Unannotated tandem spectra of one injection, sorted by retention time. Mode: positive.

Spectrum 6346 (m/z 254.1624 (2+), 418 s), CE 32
114.1029 [999]
81.0699 [898]
236.1522 [703]
99.0802 [663]
288.1964 [325]
240.9373 [299]
127.0874 [271]
245.1588 [267]
347.2401 [210]
236.6528 [199]
214.1580 [182]
302.7849 [167]
72.0805 [166]
167.1173 [153]
191.5796 [144]
190.5801 [133]
227.1440 [130]
77.4735 [112]
272.1174 [111]
194.9230 [111]
71.0490 [110]
194.0789 [108]

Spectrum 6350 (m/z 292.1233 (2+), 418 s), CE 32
292.1234 [999]
72.0809 [813]
197.5921 [339]
484.1671 [164]
233.5862 [132]
184.5833 [127]
206.5960 [123]
440.1822 [108]
466.1797 [107]
423.1526 [68]
198.0929 [64]
351.1328 [62]
171.0783 [61]
118.0859 [59]
193.5900 [58]
277.9209 [56]
269.1340 [54]
261.8897 [54]
55.0544 [49]
394.1754 [47]
377.1517 [47]
219.6003 [44]

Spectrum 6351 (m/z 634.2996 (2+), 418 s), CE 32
612.3054 [999]
612.8037 [525]
110.0715 [483]
212.1398 [404]
240.1349 [229]
984.4783 [219]
113.0709 [131]
460.2807 [127]
885.4119 [111]
559.7843 [88]
985.4693 [85]
603.7949 [77]
603.3070 [71]
756.3576 [68]
243.1079 [66]
201.1240 [64]
195.1123 [60]
241.1309 [52]
981.5101 [52]
225.0993 [48]
560.2871 [47]
114.0548 [45]

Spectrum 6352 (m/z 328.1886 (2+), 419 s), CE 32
328.1885 [999]
305.1859 [747]
282.1833 [350]
273.1778 [328]
305.6877 [267]
296.1808 [236]
110.0715 [214]
282.6845 [131]
273.6776 [125]
319.1824 [108]
264.1726 [93]
296.6794 [92]
131.0484 [42]
103.0543 [42]
319.6852 [41]
250.1752 [41]
255.1665 [37]
264.6725 [35]
105.0698 [34]
107.0488 [26]
436.2839 [25]
222.1517 [25]

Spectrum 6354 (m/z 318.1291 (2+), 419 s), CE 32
205.0973 [999]
188.0708 [968]
86.0965 [873]
72.0807 [128]
110.0712 [80]
85.0284 [73]
141.1026 [73]
292.1597 [72]
249.1008 [65]
156.0766 [64]
146.0604 [59]
291.6647 [56]
267.1082 [53]
188.1097 [47]
486.1463 [46]
84.0443 [45]
277.6685 [43]
300.6745 [42]
272.1767 [41]
102.0548 [34]
289.2175 [33]
159.1188 [32]

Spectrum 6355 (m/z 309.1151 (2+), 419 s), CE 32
72.0809 [999]
118.0863 [428]
371.1015 [372]
218.8698 [352]
208.8839 [338]
343.1035 [326]
110.0711 [307]
249.0954 [304]
84.0441 [295]
102.0558 [273]
267.1104 [235]
500.1390 [212]
190.8721 [206]
72.9373 [192]
262.8912 [191]
236.8776 [179]
294.9164 [138]
370.0985 [134]
126.9670 [128]
213.0198 [122]
107.7693 [110]
64.1432 [110]

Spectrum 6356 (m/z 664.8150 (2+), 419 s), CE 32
110.0714 [999]
186.1239 [503]
213.0981 [454]
462.2968 [286]
147.0765 [229]
130.0490 [214]
890.4699 [180]
890.0016 [179]
1116.5308 [173]
563.7834 [137]
141.1020 [133]
129.1019 [132]
214.1197 [130]
627.2974 [127]
169.0971 [121]
659.3489 [113]
659.0216 [104]
1088.5433 [96]
159.0928 [96]
127.0871 [95]
1017.4722 [89]
914.4940 [76]

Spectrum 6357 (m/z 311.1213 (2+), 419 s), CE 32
72.0811 [999]
296.9160 [722]
284.8780 [350]
486.1519 [268]
208.8856 [248]
218.8706 [237]
241.0420 [220]
129.3515 [214]
298.9003 [209]
129.4060 [204]
66.8082 [193]
94.9590 [187]
65.4365 [186]
101.9967 [186]

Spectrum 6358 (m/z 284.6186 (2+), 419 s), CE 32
255.1125 [999]
72.0807 [676]
85.0279 [413]
110.0711 [306]
191.5798 [285]
95.0852 [233]
189.6021 [230]
244.1605 [229]
352.8191 [193]
84.9594 [185]

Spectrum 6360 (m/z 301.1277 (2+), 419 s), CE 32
72.0809 [999]
141.0911 [621]
212.1366 [472]
283.0486 [396]
211.1344 [385]
142.0956 [327]
206.0786 [285]
228.5942 [214]
73.4642 [198]
168.1109 [197]
303.0649 [191]
254.8421 [164]
382.1090 [163]
156.0748 [150]

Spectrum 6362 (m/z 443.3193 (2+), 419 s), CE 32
110.0714 [999]
213.0981 [390]
621.3016 [236]
563.7869 [187]
513.2630 [130]
159.0919 [127]
621.8001 [123]
72.0810 [103]
203.0668 [101]
564.2869 [84]
448.7452 [75]
105.0663 [73]
130.0663 [66]
513.7634 [59]
402.8567 [58]
535.4266 [56]
70.0288 [51]
603.7776 [51]
195.0874 [47]
112.1122 [45]
70.0652 [44]
115.0505 [41]

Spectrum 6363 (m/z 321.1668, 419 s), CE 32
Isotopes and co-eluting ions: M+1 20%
321.1674 [999]
289.6842 [52]
84.0809 [26]
104.1070 [26]
98.1255 [22]

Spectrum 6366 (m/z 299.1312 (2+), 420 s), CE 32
299.1328 [999]
72.0808 [664]
301.0603 [428]
281.0502 [389]
498.1920 [268]
226.5957 [230]
283.0456 [148]
369.1441 [126]
351.1342 [123]
265.0190 [66]
167.5637 [63]
55.0544 [59]
285.0257 [55]
227.0980 [54]
240.5930 [50]
302.7919 [50]
407.4253 [50]
276.1326 [49]
176.5694 [49]
443.4201 [48]
154.0573 [47]
53.5503 [40]

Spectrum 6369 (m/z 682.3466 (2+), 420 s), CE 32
666.3212 [999]
129.1023 [957]
244.0925 [821]
373.1347 [809]
136.0757 [784]
673.3403 [745]
469.1956 [687]
765.3888 [656]
227.0661 [654]
226.0812 [587]
673.8400 [581]
243.1425 [557]
356.1104 [554]
486.2200 [490]
355.1239 [474]
503.2532 [465]
468.2089 [451]
181.0609 [444]
682.3522 [440]
226.1206 [412]
389.2098 [405]
147.0765 [390]

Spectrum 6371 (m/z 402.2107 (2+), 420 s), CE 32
133.0609 [999]
72.0809 [488]
231.0977 [319]
203.1019 [219]
360.1398 [218]
87.0556 [167]
473.2216 [126]
232.1353 [83]
86.0962 [59]
215.1411 [53]
243.1348 [50]
259.0921 [50]
213.0874 [46]
215.1022 [45]
572.2794 [45]
116.0343 [44]
88.0390 [43]
102.0542 [41]
197.1293 [40]
134.0630 [39]
185.0926 [36]
459.2101 [35]

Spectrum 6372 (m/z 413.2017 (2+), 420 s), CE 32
203.1027 [999]
74.0602 [962]
595.3050 [842]
231.0982 [513]
84.0444 [489]
72.0810 [474]
133.0606 [420]
140.0709 [376]
155.0434 [323]
168.0654 [263]
185.0891 [241]
578.2796 [240]
301.1413 [236]
102.0549 [230]
724.3445 [203]
377.2522 [191]
86.0969 [179]
466.2670 [171]
354.6559 [166]
435.2601 [159]
128.1086 [154]
70.0656 [153]

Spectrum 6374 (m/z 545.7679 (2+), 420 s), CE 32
120.0811 [999]
398.7066 [419]
614.2644 [390]
824.4022 [304]
267.1337 [290]
399.2074 [137]
500.2240 [120]
796.4053 [118]
249.1233 [107]
412.7036 [106]
390.1947 [98]
825.3987 [97]
597.2383 [93]
186.1238 [92]
87.0553 [90]
356.1620 [87]
472.2369 [85]
536.7612 [80]
404.1921 [79]
615.2670 [76]
347.6485 [74]
214.1185 [73]

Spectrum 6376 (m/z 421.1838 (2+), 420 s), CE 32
421.1830 [999]
412.6709 [537]
354.6646 [495]
399.1713 [338]
390.6559 [304]
74.0600 [203]
319.1465 [188]
355.1678 [185]
376.6781 [180]
413.1685 [149]
84.0442 [119]
326.1541 [118]
72.0805 [102]
102.0548 [102]
253.1208 [94]
203.1017 [89]
341.1652 [87]
317.6430 [75]
231.0964 [72]
306.1410 [67]
391.1558 [63]
297.6293 [60]

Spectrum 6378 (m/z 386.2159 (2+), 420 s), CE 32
72.0809 [999]
129.1022 [728]
90.0551 [497]
583.3069 [324]
86.0966 [250]
84.0812 [228]
240.1345 [140]
565.2985 [126]
102.0552 [104]
189.1236 [82]
470.2192 [65]
140.0715 [62]
207.1489 [61]
185.0930 [59]
584.3111 [57]
682.3778 [55]
302.8061 [49]
55.0547 [46]
94.0120 [46]
84.0449 [45]
252.9227 [43]
179.7455 [40]

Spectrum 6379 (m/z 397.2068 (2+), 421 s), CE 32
129.1022 [999]
84.0811 [380]
240.1341 [309]
583.3086 [225]
771.4210 [162]
565.2976 [134]
682.3738 [114]
302.8021 [82]
72.0798 [76]
772.4170 [71]
207.1492 [68]
102.0548 [65]
167.4622 [59]
66.1879 [57]
146.3995 [56]
74.0265 [51]

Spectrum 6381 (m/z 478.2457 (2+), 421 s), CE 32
120.0804 [999]
70.0652 [994]
72.0804 [944]
532.2751 [568]
403.2259 [442]
110.0716 [410]
325.1521 [388]
201.1231 [379]
84.0444 [311]
86.0967 [303]
304.1618 [300]
84.0808 [293]
631.3545 [264]
297.1569 [211]
183.1505 [208]
533.2764 [203]
216.2872 [182]
285.1171 [177]
87.0552 [171]
241.0411 [167]
308.3732 [157]

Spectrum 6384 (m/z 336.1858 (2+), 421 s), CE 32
136.0759 [999]
156.0770 [448]
110.0716 [354]
319.1395 [227]
444.2820 [161]
318.1718 [155]
309.1716 [123]
304.1747 [106]
119.0493 [89]
313.1847 [88]
472.2810 [87]
299.2009 [83]
490.2925 [80]
318.6785 [80]
462.2966 [79]
301.1298 [66]
137.0793 [60]
201.1266 [59]
309.6707 [54]
91.0542 [42]
304.6786 [42]
322.9127 [42]

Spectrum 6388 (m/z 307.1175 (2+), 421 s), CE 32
307.1147 [999]
69.0331 [316]
90.0339 [296]
72.0803 [295]

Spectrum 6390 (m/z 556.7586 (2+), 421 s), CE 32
556.7590 [999]
506.2356 [101]
120.0814 [91]
548.2458 [73]
525.7574 [47]
366.1020 [45]
506.7348 [43]
619.2198 [39]
87.0553 [33]
483.2269 [33]
409.6986 [30]
548.7465 [30]
526.2563 [27]
432.6992 [25]
497.7241 [24]
547.7545 [23]
747.4141 [21]
294.1171 [21]
497.2326 [16]
500.2271 [15]
499.2529 [14]
184.0711 [14]

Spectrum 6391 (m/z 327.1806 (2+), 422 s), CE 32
327.1814 [999]
304.1783 [803]
295.1732 [328]
304.6800 [270]
272.1707 [214]
281.1750 [208]
110.0714 [204]
318.1742 [123]
295.6710 [114]
103.0541 [82]
272.6705 [74]
131.0496 [64]
281.6770 [56]
107.0492 [45]
318.6771 [45]
286.1676 [43]
263.1650 [42]
156.0770 [42]
136.0755 [38]
91.0545 [35]
109.0642 [33]
98.9838 [32]

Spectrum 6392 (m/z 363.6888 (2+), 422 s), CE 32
136.0760 [999]
195.0876 [921]
110.0714 [818]
84.0809 [539]
315.1962 [535]
345.6788 [428]
167.0926 [428]
376.1612 [407]
297.1838 [402]
182.0813 [391]
234.1494 [350]
319.2389 [349]
178.0606 [326]
165.0550 [285]
122.0717 [208]
319.1418 [204]
346.1848 [201]
354.6875 [191]
527.2840 [166]
86.0961 [164]
424.2578 [159]
355.1850 [130]

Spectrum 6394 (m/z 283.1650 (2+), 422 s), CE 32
213.0981 [999]
110.0714 [738]
156.0778 [617]
265.1541 [512]
285.0114 [448]
301.0617 [307]
195.0877 [277]
256.1493 [210]
216.1187 [186]
201.1270 [178]
265.6588 [178]
159.1163 [139]
273.6275 [139]
317.2082 [122]
167.0927 [114]
85.0282 [113]
299.1998 [109]
230.1152 [109]
444.2821 [101]
219.1402 [98]
268.9799 [97]
69.0699 [90]

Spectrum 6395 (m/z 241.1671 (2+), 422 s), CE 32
223.1578 [999]
183.9124 [709]
81.0700 [650]
188.1181 [648]
227.0204 [625]
229.0012 [598]
84.0811 [494]
201.1621 [332]
232.1628 [315]
201.9220 [313]
227.9393 [312]
174.1199 [310]
99.0803 [306]
243.0167 [279]
223.6583 [243]
55.0545 [207]
214.1516 [198]
364.2299 [164]
167.1113 [163]
188.6202 [152]
166.1219 [150]
391.2572 [147]

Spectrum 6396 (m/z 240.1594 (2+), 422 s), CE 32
81.0700 [999]
99.0804 [621]
363.2260 [463]
84.0808 [438]
234.1468 [304]
319.2398 [270]
226.0453 [168]
222.1490 [135]
86.0962 [116]
173.1122 [108]
302.2150 [100]
181.9167 [99]
364.2283 [82]
227.0233 [77]
229.0014 [65]
243.0147 [63]
166.1038 [60]
101.1072 [58]
100.9312 [52]
79.0536 [49]
75.0905 [47]

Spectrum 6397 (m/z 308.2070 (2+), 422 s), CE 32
86.0965 [999]
215.1385 [283]
502.3239 [230]
147.1127 [200]
129.1028 [165]
243.1326 [152]
262.8968 [146]
130.0856 [133]
260.1937 [109]
373.2807 [108]
110.0706 [77]
218.8686 [75]
215.7705 [66]
595.7129 [66]
84.0809 [65]
208.8846 [64]
510.9697 [60]
462.4293 [54]
53.6161 [54]
196.9485 [53]
57.6533 [51]

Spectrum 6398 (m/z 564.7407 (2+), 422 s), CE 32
564.7417 [999]
546.3017 [388]
542.7281 [201]
110.0714 [194]
555.7363 [181]
556.2318 [178]
533.7261 [166]
411.1660 [154]
534.2200 [121]
489.2806 [120]
462.2975 [111]
547.3159 [101]
568.2081 [95]
543.2292 [94]
514.2153 [92]
508.3061 [81]
528.2933 [77]
443.2715 [76]
254.1245 [72]
156.0772 [72]
525.2125 [71]
195.0814 [66]

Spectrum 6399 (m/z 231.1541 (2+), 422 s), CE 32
223.1752 [999]
81.0703 [897]
199.1469 [477]
214.1695 [477]
84.0806 [474]
217.0301 [309]
200.1537 [261]
363.2251 [251]
99.0804 [247]
173.1125 [237]
213.1426 [231]
222.1487 [212]
405.3089 [199]
319.2376 [186]
199.0229 [178]
234.1512 [159]
86.0959 [152]
203.0174 [143]
198.9847 [132]
191.1468 [122]
183.9106 [121]
208.1523 [112]

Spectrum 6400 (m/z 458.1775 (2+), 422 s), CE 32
201.1234 [999]
110.0715 [373]
86.0967 [249]
687.2366 [220]
253.0934 [178]
156.1035 [115]
88.0396 [87]
141.1021 [73]
483.1461 [68]
183.1132 [57]
202.1285 [51]
70.0653 [49]
678.5076 [49]

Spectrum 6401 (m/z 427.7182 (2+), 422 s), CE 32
110.0716 [999]
315.1987 [531]
136.0755 [456]
427.7171 [452]
215.7373 [432]
102.4584 [359]
504.2054 [358]
249.0979 [350]

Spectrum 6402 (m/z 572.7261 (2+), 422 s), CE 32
499.2016 [999]
572.7314 [828]
550.7153 [608]
499.7034 [477]
425.6656 [376]
563.7229 [361]
551.2170 [330]
517.2487 [305]
110.0715 [301]
426.1629 [270]
120.0814 [270]
550.2133 [263]
564.2213 [246]
84.0448 [235]
513.1938 [234]
86.0962 [227]
254.1242 [220]
183.1488 [217]
481.1581 [189]
454.6896 [184]
542.2051 [179]
87.0551 [178]

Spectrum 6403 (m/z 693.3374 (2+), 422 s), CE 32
693.3377 [999]
110.0716 [549]
129.1024 [227]
684.8268 [193]
120.0810 [166]
201.1228 [148]
101.0710 [145]
684.3215 [136]
274.0915 [135]
685.3259 [121]
126.0538 [92]
292.1067 [83]
314.0854 [80]
1363.3979 [75]
186.0772 [74]
136.0758 [73]
647.5805 [70]
167.0336 [66]
144.0665 [66]
197.0438 [63]
132.1022 [62]
787.3805 [57]

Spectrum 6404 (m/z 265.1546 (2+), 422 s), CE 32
213.0983 [999]
110.0716 [866]
156.0766 [617]
195.0873 [221]
202.9848 [212]
232.9951 [196]
220.9957 [195]
167.0927 [186]
299.1973 [165]
219.1476 [153]
208.8913 [151]
161.0945 [133]
251.0062 [128]
70.0656 [101]
139.5913 [100]
89.6177 [97]

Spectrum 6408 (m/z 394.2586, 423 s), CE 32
394.2617 [999]
152.1074 [120]
138.0915 [76]
376.2516 [61]
302.7953 [48]
72.0813 [38]
215.7783 [38]
110.0709 [34]
131.8333 [31]

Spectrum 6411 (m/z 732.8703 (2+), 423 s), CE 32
666.3214 [999]
119.0816 [994]
230.1136 [987]
129.1023 [750]
765.3892 [679]
136.0758 [601]
245.0766 [544]
345.1404 [538]
503.2542 [485]
358.1620 [481]
732.8719 [453]
878.4728 [451]
243.1447 [429]
195.0764 [414]
226.1219 [414]
389.2101 [399]
244.0927 [394]
147.0765 [392]
474.1830 [355]
261.1201 [314]
587.2672 [274]
700.3495 [273]

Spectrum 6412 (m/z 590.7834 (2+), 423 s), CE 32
568.7889 [999]
212.1394 [668]
569.2889 [521]
897.4440 [436]
110.0714 [419]
240.1344 [410]
156.0768 [396]
798.3770 [239]
113.0710 [228]
898.4465 [160]
669.3328 [147]
760.3860 [101]
195.1140 [91]
560.2791 [90]
538.7543 [89]
201.1234 [88]
141.0655 [84]
241.1319 [81]
84.0445 [81]
799.3851 [79]
114.0554 [76]
981.5093 [76]

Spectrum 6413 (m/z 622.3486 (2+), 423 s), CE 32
185.1650 [999]
86.0965 [868]
101.0711 [529]
213.1598 [467]
332.1931 [453]
129.1024 [430]
507.2673 [333]
903.4796 [332]
261.1562 [246]
1031.5399 [207]
516.2727 [204]
231.0976 [201]
431.2621 [185]
147.1129 [183]
259.0925 [167]
341.2204 [154]
102.0551 [153]
507.7660 [151]
110.0716 [144]
613.3452 [137]
226.1186 [136]
360.1393 [136]

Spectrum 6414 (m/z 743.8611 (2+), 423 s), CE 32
743.8649 [999]
119.0816 [107]
230.1136 [68]
1257.6111 [66]
735.3517 [59]
900.4605 [58]
688.3032 [49]
787.3742 [46]
195.0771 [40]
244.0928 [34]
1013.5470 [34]
345.1400 [32]
129.1024 [30]
670.8291 [28]
110.0717 [28]
283.1010 [26]
1142.5905 [25]
642.3537 [24]
1258.5934 [24]
130.0500 [23]
735.8373 [22]
1226.6246 [21]

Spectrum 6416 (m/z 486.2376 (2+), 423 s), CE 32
70.0652 [999]
120.0809 [853]
110.0714 [558]
201.1237 [389]
86.0964 [331]
398.7071 [283]
614.2666 [264]
156.0767 [246]
129.1022 [175]
472.2394 [163]
84.0807 [149]
500.2276 [141]
87.0554 [141]
88.0395 [132]
84.0445 [124]
390.1947 [115]
571.6635 [104]
136.0748 [104]
183.1495 [103]
399.2050 [103]
571.9930 [98]
824.3980 [92]

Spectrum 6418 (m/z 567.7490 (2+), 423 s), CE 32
567.7496 [999]
558.7405 [660]
536.7261 [358]
559.2343 [350]
86.0965 [281]
110.0712 [280]
268.1022 [245]
545.7324 [184]
84.0445 [181]
535.7343 [174]
537.2186 [155]
129.1029 [133]
185.1643 [127]
550.2267 [126]
84.0807 [124]
536.2228 [117]
136.0753 [82]
517.2391 [79]
120.0813 [78]
549.7252 [77]
527.7103 [76]
87.0548 [76]

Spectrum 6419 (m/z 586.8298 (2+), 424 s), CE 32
110.0716 [999]
163.0717 [634]
86.0965 [504]
84.0444 [416]
129.1025 [364]
120.0810 [319]
84.0811 [281]
101.0708 [209]
230.1150 [171]
195.0820 [154]
102.0548 [147]
119.0814 [139]
131.1186 [135]
931.5115 [122]
242.1510 [120]
245.0773 [118]
202.0823 [117]
526.2577 [116]
129.0664 [112]
136.0765 [109]
159.0912 [107]
358.1639 [107]

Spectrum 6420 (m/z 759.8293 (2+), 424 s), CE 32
759.8307 [999]
686.3128 [816]
193.0823 [814]
129.1023 [781]
462.2953 [770]
106.0499 [730]
686.8121 [592]
1000.9722 [587]
737.3256 [561]
1000.4724 [549]
175.0714 [545]
110.0716 [531]
737.8141 [527]
1029.4915 [362]
1001.4722 [349]
948.1555 [348]
1028.9872 [334]
751.3416 [333]
750.3550 [319]
129.0674 [291]
147.0767 [289]
157.0610 [269]

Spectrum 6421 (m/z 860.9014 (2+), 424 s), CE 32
314.0840 [999]
855.3958 [982]
855.7341 [701]
846.3895 [651]
855.0627 [574]
846.7303 [551]
945.4796 [523]
201.1232 [478]
847.0632 [370]
126.0552 [369]
856.0636 [360]
159.0916 [358]
674.3403 [354]
945.8286 [348]
138.0540 [339]
831.0950 [339]
891.4662 [316]
952.8021 [307]
292.1025 [297]
831.4332 [295]
830.4525 [280]
129.1026 [278]

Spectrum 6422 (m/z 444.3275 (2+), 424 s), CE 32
435.3242 [999]
112.1124 [928]
444.3327 [753]
435.8194 [559]
84.0809 [508]
81.0702 [451]
426.3124 [377]
129.1386 [355]
434.8155 [328]
110.0712 [302]
99.0806 [293]
299.2032 [279]
535.4182 [278]
98.0962 [275]
426.8147 [250]
268.2173 [205]
317.2139 [180]
536.4290 [162]
297.1891 [148]
425.8079 [142]
417.8121 [127]
537.4464 [126]

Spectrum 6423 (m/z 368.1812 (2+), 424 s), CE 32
453.3806 [999]
110.0713 [921]
350.4044 [871]
104.4274 [831]
64.0286 [826]
109.1208 [813]
72.0039 [794]
131.7227 [782]

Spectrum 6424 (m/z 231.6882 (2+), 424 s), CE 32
188.1176 [999]
223.1563 [971]
183.9121 [690]
85.0287 [601]
84.0807 [501]
174.1215 [451]
199.1461 [433]
55.0548 [320]
143.0708 [319]
166.1239 [312]
214.1581 [304]
391.2594 [288]
217.9547 [278]
217.0321 [275]
165.1153 [270]
167.1133 [229]
201.1621 [219]
202.1359 [212]
86.0966 [187]
81.0703 [185]
213.9613 [183]
173.0829 [181]

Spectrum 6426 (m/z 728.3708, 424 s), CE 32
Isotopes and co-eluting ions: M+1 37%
110.0714 [999]
72.0810 [377]
84.0442 [346]
84.0808 [284]
129.1022 [225]
86.0964 [184]
202.0825 [152]
70.0651 [127]
195.0856 [120]
74.0600 [117]
101.0706 [116]
102.0546 [116]
60.0445 [110]
130.0667 [104]
159.0900 [99]
141.1021 [96]
129.0662 [95]
159.1160 [85]
115.0503 [80]
201.1225 [79]
83.0604 [75]
157.0602 [71]

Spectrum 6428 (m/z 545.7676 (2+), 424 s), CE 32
120.0812 [999]
398.7079 [439]
614.2639 [428]
824.4044 [342]
267.1328 [257]
796.4105 [162]
399.2068 [145]
390.1956 [144]
500.2254 [143]
120.0651 [130]
536.7604 [124]
472.2377 [117]
825.4048 [115]
249.1232 [112]
356.1630 [102]
597.2373 [100]
615.2678 [87]
537.2585 [78]
404.1884 [75]
412.7054 [74]
87.0557 [72]
586.2635 [72]

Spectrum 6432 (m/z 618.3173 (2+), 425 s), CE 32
245.0769 [999]
358.1608 [559]
217.0820 [492]
86.0965 [365]
129.1024 [267]
666.3204 [238]
136.0758 [232]
765.3893 [205]
471.2456 [193]
226.1199 [143]
181.0612 [126]
243.1460 [113]
389.2088 [99]
503.2534 [96]
147.0764 [96]
878.4694 [88]
199.1803 [87]
209.0920 [84]
199.0718 [82]
227.1747 [71]
130.0502 [66]
246.0799 [64]

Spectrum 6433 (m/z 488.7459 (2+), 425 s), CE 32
120.0813 [999]
70.0652 [711]
500.2215 [455]
341.6855 [383]
710.3572 [358]
267.1338 [261]
72.0810 [175]
86.0965 [173]
386.1787 [165]
682.3622 [157]
120.0650 [155]
136.0756 [148]
355.6815 [108]
249.1236 [106]
479.7425 [103]
299.1404 [101]
472.2284 [92]
711.3626 [89]
74.0600 [87]
129.1024 [85]
342.1878 [84]
501.2227 [81]

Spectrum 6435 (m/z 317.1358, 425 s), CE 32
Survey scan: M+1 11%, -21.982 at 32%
317.1360 [999]
299.1981 [12]
99.0804 [10]
81.0698 [7]
189.8988 [6]
84.0808 [6]
216.8732 [6]

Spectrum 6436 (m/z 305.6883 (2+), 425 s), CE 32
84.0444 [999]
481.3275 [608]
130.0500 [485]
288.1696 [393]
296.6836 [266]
256.1613 [244]
265.1673 [241]
436.3021 [226]
400.2886 [225]
463.3177 [166]
482.3282 [149]
85.0286 [142]
218.8688 [131]
84.0807 [117]
242.1653 [99]
233.1591 [99]
220.8837 [98]
202.8746 [96]
417.3083 [92]
288.6729 [83]
418.2979 [81]
297.1848 [77]

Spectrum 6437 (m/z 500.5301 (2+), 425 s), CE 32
201.1241 [999]
110.0712 [649]
70.0652 [596]
86.0965 [505]
449.2148 [449]
386.1800 [415]
585.0015 [379]
120.0811 [348]
491.2288 [338]
472.2223 [332]
88.0395 [325]
84.0803 [302]
585.3292 [259]
129.1023 [257]
449.7138 [227]
112.0870 [217]
156.0766 [212]
468.7294 [202]
87.0551 [196]
385.1970 [187]
84.0442 [159]
491.7217 [153]

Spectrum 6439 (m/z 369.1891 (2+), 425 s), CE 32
87.0553 [999]
333.6599 [926]
88.0391 [807]
227.1442 [742]
605.3328 [663]
208.8834 [659]
161.1338 [642]
81.0695 [623]
302.8143 [590]
233.8013 [556]
51.4129 [549]
220.8822 [549]
337.8362 [548]
135.1164 [542]
110.0716 [525]
155.8574 [495]
149.1304 [479]
183.9436 [478]

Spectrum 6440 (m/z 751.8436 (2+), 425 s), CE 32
751.8516 [999]
110.0713 [308]
743.3495 [113]
129.1033 [105]
136.0763 [86]
743.8564 [76]
119.0813 [62]
729.8418 [58]
687.8108 [53]
679.3117 [45]
688.3134 [44]
544.2880 [42]
144.0663 [41]
209.1417 [40]
201.1228 [34]
579.7733 [33]
442.7201 [33]
648.3028 [32]
138.0542 [32]
670.3062 [31]
385.6836 [31]
208.1116 [27]

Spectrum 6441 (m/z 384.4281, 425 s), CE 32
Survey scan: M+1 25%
368.4157 [999]
220.8846 [979]
110.0716 [758]
203.8818 [661]
208.8853 [661]
218.8680 [630]
327.1292 [626]
294.9527 [584]
86.0966 [542]
322.9537 [539]
368.9180 [528]
240.1024 [486]
331.3675 [451]
202.8733 [441]
84.9077 [366]
175.9877 [359]
50.0547 [311]

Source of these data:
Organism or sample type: Homo sapiens
Acquired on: Thermo Q Exactive HF-X Orbitrap
Birth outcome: Not-live birth
Material: seminal plasma
Clinical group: normal semen quality
Sample: seminal quality: NSQ
Project: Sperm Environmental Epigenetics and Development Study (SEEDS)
